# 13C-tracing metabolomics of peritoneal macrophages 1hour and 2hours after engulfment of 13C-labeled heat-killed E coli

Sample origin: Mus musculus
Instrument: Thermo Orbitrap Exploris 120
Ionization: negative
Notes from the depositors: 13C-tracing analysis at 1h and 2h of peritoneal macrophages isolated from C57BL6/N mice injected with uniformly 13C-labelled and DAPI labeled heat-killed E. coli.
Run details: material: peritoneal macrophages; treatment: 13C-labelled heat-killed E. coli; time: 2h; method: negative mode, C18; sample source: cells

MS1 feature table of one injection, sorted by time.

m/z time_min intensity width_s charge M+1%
276.054 3.21 4.2e5 65 1 18
479.118 3.21 2.3e5 7 - -
681.544 3.21 2.0e5 10 - -
445.346 3.21 1.7e5 4 - -
337.018 3.21 1.1e5 20 - -
336.966 3.21 8.6e4 3 - -
101.024 3.21 7.9e4 2 - -
523.341 3.21 9.2e4 5 - -
618.485 3.21 8.8e4 3 - -
389.331 3.21 8.3e4 2 - -
268.059 3.21 8.1e4 8 - -
886.554 3.21 7.8e4 3 - -
470.261 3.22 1.6e5 8 - -
565.245 3.22 1.1e5 5 - -
177.913 3.22 5.3e5 66 - -
344.170 3.22 2.3e5 13 - -
160.938 3.22 2.1e5 15 - -
682.546 3.22 1.4e5 8 - -
848.454 3.22 1.1e5 30 1 75
345.174 3.22 1.1e5 5 - -
525.357 3.22 1.0e5 7 - -
409.369 3.22 1.0e5 4 - -
279.164 3.22 7.7e4 2 - -
661.359 3.22 7.5e4 4 - -
514.358 3.23 4.8e5 26 - -
433.167 3.23 3.1e5 8 - -
389.293 3.23 2.4e5 9 - -
846.561 3.23 2.2e5 8 - -
65.260 3.23 2.0e5 81 - -
127.341 3.23 1.7e5 2 - -
423.145 3.23 1.4e5 13 - -
705.581 3.23 1.2e5 1 - -
765.528 3.23 1.2e5 2 - -
415.211 3.23 1.2e5 2 - -
734.436 3.23 1.1e5 12 - -
395.239 3.23 1.1e5 2 - -
240.077 3.23 1.1e5 3 - -
650.305 3.23 1.0e5 5 - -
167.837 3.23 9.0e4 1 - -
588.359 3.23 8.5e4 8 - -
768.552 3.23 8.4e4 4 - -
868.607 3.23 8.4e4 3 - -
425.071 3.23 8.1e4 2 - -
138.896 3.23 7.3e4 2 - -
844.563 3.23 4.7e5 58 - -
194.906 3.23 1.2e5 6 - -
941.613 3.23 1.2e5 4 - -
172.843 3.23 9.3e4 2 - -
539.326 3.23 8.2e4 2 - -
715.423 3.23 7.6e4 2 - -
351.231 3.23 1.6e5 21 - -
80.002 3.23 1.6e5 7 - -
396.296 3.23 8.8e4 6 - -
366.222 3.24 2.0e5 8 - -
402.142 3.24 1.4e5 21 - -
125.900 3.24 1.1e5 3 - -
284.268 3.24 1.0e5 5 - -
381.240 3.24 9.3e4 5 - -
680.472 3.24 1.1e5 3 - -
273.075 3.25 2.8e5 32 - -
836.544 3.25 1.6e5 6 - -
671.448 3.25 1.6e5 13 2 69
825.565 3.25 1.5e5 2 - -
781.572 3.25 1.0e5 5 - -
178.913 3.25 9.4e4 3 - -
341.044 3.25 1.6e5 24 - -
365.289 3.25 1.1e5 2 - -
371.138 3.25 1.1e5 5 - -
712.486 3.25 9.8e4 2 - -
547.235 3.25 9.7e4 3 - -
529.297 3.25 9.6e4 3 - -
156.945 3.26 3.5e5 40 - -
134.897 3.26 2.9e5 4 - -
367.247 3.26 2.3e5 4 - -
110.899 3.26 9.7e4 3 - -
597.368 3.26 7.8e4 4 - -
421.156 3.26 7.4e4 5 - -
725.531 3.26 7.0e4 4 - -
422.150 3.26 1.6e5 14 - -
417.322 3.26 1.5e5 3 - -
407.061 3.26 9.5e4 4 - -
127.841 3.26 8.5e4 38 - -
237.098 3.26 7.1e4 2 - -
403.138 3.27 3.5e5 44 - -
154.869 3.27 2.5e5 36 - -
822.558 3.27 1.6e5 6 - -
673.464 3.27 1.5e5 2 - -
699.517 3.27 1.4e5 11 - -
349.073 3.27 1.4e5 9 - -
687.479 3.27 1.3e5 3 - -
121.030 3.27 1.3e5 10 - -
185.075 3.27 1.2e5 4 - -
378.294 3.27 1.2e5 2 - -
551.363 3.27 1.1e5 4 - -
518.281 3.27 9.9e4 8 - -
377.086 3.27 8.8e4 1 - -
509.385 3.27 3.0e5 4 - -
726.545 3.27 1.9e5 4 - -
599.544 3.27 1.9e5 2 - -
127.341 3.27 1.7e5 14 - -
684.456 3.27 1.6e5 9 - -
365.238 3.27 1.2e5 5 - -
197.077 3.27 9.1e4 5 - -
458.261 3.27 8.9e4 4 - -
269.249 3.28 5.9e5 2 - -
820.564 3.28 4.9e5 43 - -
596.348 3.28 1.8e5 20 - -
266.151 3.28 1.7e5 10 - -
699.979 3.28 1.0e5 4 - -
91.816 3.28 9.7e4 29 - -
777.564 3.28 9.1e4 5 - -
457.275 3.28 8.8e4 3 - -
834.528 3.28 8.6e4 5 - -
83.025 3.28 3.2e5 4 - -
802.553 3.28 3.1e5 8 - -
121.016 3.28 1.1e5 3 - -
299.045 3.28 8.8e4 3 - -
741.527 3.28 7.3e4 4 - -
713.492 3.28 7.1e4 2 - -
365.253 3.29 4.2e5 5 - -
732.438 3.29 1.9e5 12 - -
367.249 3.29 1.1e5 1 - -
426.187 3.29 8.3e4 2 - -
670.300 3.29 1.5e5 19 - -
824.647 3.29 1.2e5 11 - -
501.248 3.29 9.9e4 5 - -
144.041 3.29 8.1e4 3 - -
611.329 3.30 1.5e5 6 - -
779.576 3.30 1.3e5 3 - -
327.180 3.30 8.2e4 4 - -
738.507 3.30 6.0e5 16 1 65
647.306 3.30 4.4e5 46 - -
822.580 3.30 4.0e5 31 - -
681.543 3.30 2.0e5 4 - -
699.478 3.30 1.7e5 1 - -
536.406 3.30 1.4e5 6 - -
844.607 3.30 1.2e5 7 - -
698.471 3.30 1.2e5 4 2 78
199.007 3.30 1.2e5 2 - -
510.389 3.30 1.0e5 3 - -
383.257 3.30 1.0e5 6 - -
680.973 3.30 9.2e4 2 - -
413.231 3.30 8.9e4 4 - -
804.571 3.30 8.7e4 2 - -
375.302 3.30 8.5e4 4 - -
797.654 3.30 8.0e4 2 - -
698.513 3.31 3.5e5 22 - -
91.317 3.31 2.3e5 6 - -
649.303 3.31 2.2e5 9 - -
803.556 3.31 1.9e5 4 - -
719.633 3.31 1.9e5 2 - -
721.640 3.31 1.7e5 2 - -
377.086 3.31 1.2e5 3 - -
97.328 3.31 1.1e5 8 - -
717.527 3.31 1.1e5 4 - -
521.219 3.31 1.1e5 2 - -
166.994 3.31 1.0e5 6 - -
160.943 3.31 9.8e4 4 - -
369.268 3.31 5.0e5 5 - -
471.274 3.31 1.1e5 9 - -
110.899 3.31 1.1e5 4 - -
128.035 3.31 1.0e5 10 - -
93.001 3.31 8.2e4 1 - -
112.999 3.32 1.2e5 15 - -
112.015 3.32 1.2e5 4 - -
160.868 3.32 1.0e5 2 - -
180.034 3.32 9.8e4 5 - -
539.326 3.32 8.1e4 2 - -
295.264 3.32 2.1e5 3 - -
671.949 3.32 1.1e5 6 - -
717.626 3.32 1.0e5 3 - -
240.081 3.32 8.3e4 7 - -
804.549 3.32 7.4e4 4 - -
173.045 3.32 7.0e4 2 - -
353.032 3.32 1.2e5 8 - -
712.487 3.32 9.9e4 4 - -
558.333 3.32 8.9e4 7 - -
685.461 3.33 1.3e5 8 - -
187.061 3.33 6.8e4 2 - -
392.317 3.33 1.4e5 16 - -
518.281 3.33 1.3e5 2 - -
823.441 3.33 1.1e5 2 - -
83.025 3.34 4.5e5 2 - -
421.369 3.34 2.0e5 3 - -
359.296 3.34 1.4e5 3 - -
457.345 3.34 1.3e5 5 - -
313.165 3.34 8.0e4 5 - -
125.899 3.34 7.6e4 4 - -
345.168 3.34 3.3e5 43 - -
389.325 3.34 2.4e5 11 - -
151.874 3.34 9.8e4 11 - -
741.526 3.34 9.1e4 2 - -
612.386 3.34 8.7e4 5 - -
840.531 3.34 8.6e4 4 - -
277.058 3.34 7.5e4 3 - -
366.222 3.35 1.6e5 8 - -
615.371 3.35 7.0e4 2 - -
80.975 3.35 1.5e5 11 - -
660.381 3.35 1.4e5 7 - -
819.595 3.35 1.4e5 19 - -
389.286 3.35 1.1e5 3 - -
516.391 3.35 1.0e5 11 - -
237.099 3.35 9.2e4 5 - -
378.294 3.35 8.1e4 2 - -
114.936 3.36 2.5e5 4 - -
687.478 3.36 1.2e5 9 - -
467.411 3.36 1.1e5 1 - -
744.555 3.36 2.2e5 11 - -
774.636 3.36 1.5e5 6 - -
863.566 3.36 1.1e5 4 - -
515.388 3.36 1.0e5 4 - -
339.230 3.36 8.3e4 2 - -
78.919 3.37 6.5e5 45 - -
369.268 3.37 4.4e5 4 - -
389.292 3.37 2.8e5 10 - -
482.334 3.37 2.2e5 7 - -
699.478 3.37 1.5e5 2 - -
511.334 3.37 1.3e5 15 - -
97.328 3.37 1.1e5 12 - -
194.906 3.37 9.1e4 4 - -
804.571 3.37 8.0e4 6 - -
367.246 3.37 2.6e5 11 - -
187.098 3.37 1.2e5 9 - -
781.572 3.37 1.1e5 6 - -
366.217 3.37 1.1e5 2 - -
345.175 3.37 9.6e4 21 - -
753.547 3.37 8.5e4 1 - -
344.170 3.37 2.3e5 17 - -
411.288 3.37 1.3e5 11 - -
804.549 3.37 1.1e5 2 - -
551.363 3.37 1.0e5 6 - -
715.423 3.38 1.1e5 2 - -
575.248 3.38 1.0e5 5 - -
160.911 3.38 9.9e4 7 - -
686.470 3.38 9.0e4 2 - -
657.458 3.38 7.8e4 3 - -
733.434 3.38 2.1e5 9 - -
705.581 3.38 1.3e5 4 - -
847.563 3.38 1.2e5 2 - -
698.471 3.38 1.2e5 4 - -
389.288 3.38 1.0e5 3 - -
461.349 3.38 1.0e5 7 - -
581.401 3.39 2.1e5 19 - -
240.077 3.39 1.2e5 17 - -
403.325 3.39 8.3e4 11 - -
754.552 3.39 8.3e4 4 - -
539.326 3.39 8.2e4 1 - -
199.007 3.39 8.1e4 2 - -
650.521 3.39 1.4e5 6 - -
75.009 3.39 1.3e5 5 - -
791.403 3.39 1.1e5 5 - -
738.629 3.39 9.1e4 4 - -
65.482 3.39 7.1e4 2 - -
116.933 3.40 2.5e5 3 - -
365.284 3.40 1.9e5 8 - -
435.164 3.40 1.6e5 12 - -
538.396 3.40 1.3e5 6 - -
618.484 3.40 9.3e4 2 - -
289.070 3.40 2.2e5 4 - -
844.607 3.40 1.0e5 11 - -
868.607 3.40 1.0e5 9 - -
147.019 3.40 8.8e4 4 - -
121.016 3.40 8.7e4 5 - -
445.248 3.40 8.5e4 4 - -
700.485 3.40 8.1e4 3 - -
411.170 3.40 7.7e4 1 - -
681.554 3.41 4.0e5 6 - -
766.516 3.41 2.1e5 5 - -
306.196 3.41 1.0e5 6 - -
125.900 3.41 8.8e4 5 - -
538.378 3.41 8.3e4 2 - -
806.487 3.41 8.1e4 4 - -
446.243 3.41 4.4e5 19 - -
116.926 3.41 2.9e5 8 - -
365.243 3.41 1.6e5 9 - -
160.038 3.41 1.5e5 102 - -
671.448 3.41 1.3e5 4 - -
72.993 3.41 1.2e5 30 - -
513.303 3.41 1.1e5 6 - -
565.245 3.41 1.0e5 2 - -
445.256 3.41 8.7e4 3 - -
680.473 3.41 8.5e4 5 - -
682.591 3.41 8.3e4 6 - -
407.060 3.41 8.1e4 6 - -
737.625 3.41 7.9e4 2 - -
348.093 3.41 7.9e4 2 - -
278.055 3.41 1.6e5 41 - -
295.264 3.41 1.6e5 2 - -
753.548 3.41 1.4e5 1 - -
266.151 3.41 1.3e5 15 - -
121.030 3.41 1.2e5 7 - -
467.232 3.41 8.6e4 4 - -
688.581 3.41 7.0e4 2 - -
277.057 3.41 7.0e4 6 - -
314.328 3.42 1.4e5 2 - -
650.305 3.42 1.0e5 4 - -
735.537 3.42 8.7e4 3 - -
312.321 3.42 8.7e4 2 - -
457.275 3.42 7.1e4 4 - -
160.937 3.42 1.4e5 3 - -
343.181 3.42 8.2e4 3 - -
160.868 3.43 1.1e5 2 - -
119.947 3.43 6.9e4 3 - -
509.386 3.43 3.3e5 6 - -
389.325 3.43 2.5e5 6 - -
468.290 3.43 1.6e5 2 - -
110.976 3.43 1.3e5 14 - -
239.094 3.43 7.3e4 2 - -
369.268 3.44 4.4e5 11 - -
770.528 3.44 3.6e5 41 - -
797.553 3.44 3.1e5 1 - -
765.527 3.44 1.8e5 5 - -
108.902 3.44 1.7e5 19 - -
248.582 3.44 1.7e5 4 - -
701.533 3.44 1.5e5 13 - -
461.377 3.44 1.3e5 3 - -
128.035 3.44 1.2e5 8 - -
383.256 3.44 1.2e5 18 - -
493.188 3.44 1.2e5 4 - -
725.532 3.44 1.0e5 2 - -
863.566 3.44 7.7e4 4 - -
851.495 3.44 7.6e4 2 - -
704.569 3.44 2.0e5 13 - -
309.174 3.44 1.5e5 11 - -
83.025 3.44 1.3e5 4 - -
443.232 3.44 8.8e4 8 - -
125.900 3.44 7.7e4 3 - -
147.019 3.44 7.6e4 2 - -
727.496 3.44 7.3e4 2 - -
753.589 3.45 1.2e5 5 - -
174.840 3.45 9.2e4 5 - -
871.691 3.45 1.3e5 14 - -
657.454 3.45 8.9e4 2 - -
877.510 3.45 8.3e4 3 - -
389.296 3.46 1.7e5 3 - -
149.995 3.46 9.6e4 12 - -
529.297 3.46 7.8e4 2 - -
158.912 3.46 1.2e5 12 - -
601.355 3.46 3.6e5 32 - -
583.399 3.46 1.1e5 2 - -
702.541 3.46 1.0e5 1 - -
337.018 3.46 9.8e4 4 - -
178.913 3.46 8.4e4 4 - -
565.245 3.46 7.3e4 2 - -
821.567 3.47 2.9e5 27 - -
618.485 3.47 1.1e5 2 - -
118.970 3.47 8.4e4 2 - -
845.632 3.47 7.8e4 5 - -
795.551 3.47 5.7e5 43 - -
747.517 3.47 4.8e5 21 - -
764.523 3.47 3.6e5 18 - -
91.317 3.47 1.9e5 10 - -
771.533 3.47 1.7e5 4 - -
836.544 3.47 1.2e5 15 - -
539.326 3.47 1.1e5 4 - -
738.629 3.47 1.0e5 11 - -
389.324 3.48 2.2e5 5 - -
779.577 3.48 1.3e5 6 - -
202.970 3.48 1.3e5 18 - -
536.406 3.48 1.2e5 10 - -
847.563 3.48 9.2e4 2 - -
799.555 3.48 7.9e4 2 - -
407.060 3.48 7.5e4 2 - -
825.580 3.48 6.9e4 2 - -
255.088 3.48 9.6e4 6 - -
587.323 3.48 7.3e4 2 - -
305.216 3.48 7.0e4 3 - -
505.206 3.49 1.3e5 5 - -
112.999 3.49 1.1e5 5 - -
151.874 3.49 1.1e5 13 - -
240.081 3.49 8.9e4 6 - -
119.947 3.49 7.2e4 2 - -
537.394 3.49 2.6e5 15 - -
309.174 3.49 9.9e4 6 - -
830.566 3.49 9.4e4 10 - -
365.250 3.50 4.6e5 10 - -
389.293 3.50 2.4e5 7 - -
367.246 3.50 2.3e5 6 - -
712.487 3.50 1.3e5 5 - -
110.899 3.50 1.3e5 17 - -
166.994 3.50 1.5e5 4 - -
373.288 3.50 1.4e5 4 - -
298.156 3.50 1.1e5 9 - -
349.073 3.50 1.0e5 3 - -
160.911 3.50 9.2e4 2 - -
523.341 3.50 9.0e4 3 - -
461.349 3.50 8.3e4 9 - -
754.551 3.50 1.1e5 4 - -
367.216 3.50 1.1e5 30 - -
673.463 3.50 9.8e4 2 - -
112.015 3.50 9.4e4 7 - -
611.329 3.50 9.2e4 6 - -
398.258 3.50 9.2e4 2 - -
277.057 3.50 7.8e4 2 - -
338.315 3.50 7.3e4 2 - -
688.581 3.50 7.0e4 1 - -
591.344 3.50 6.8e4 2 - -
375.287 3.51 1.0e5 3 - -
185.075 3.51 9.9e4 7 - -
411.234 3.51 9.8e4 6 - -
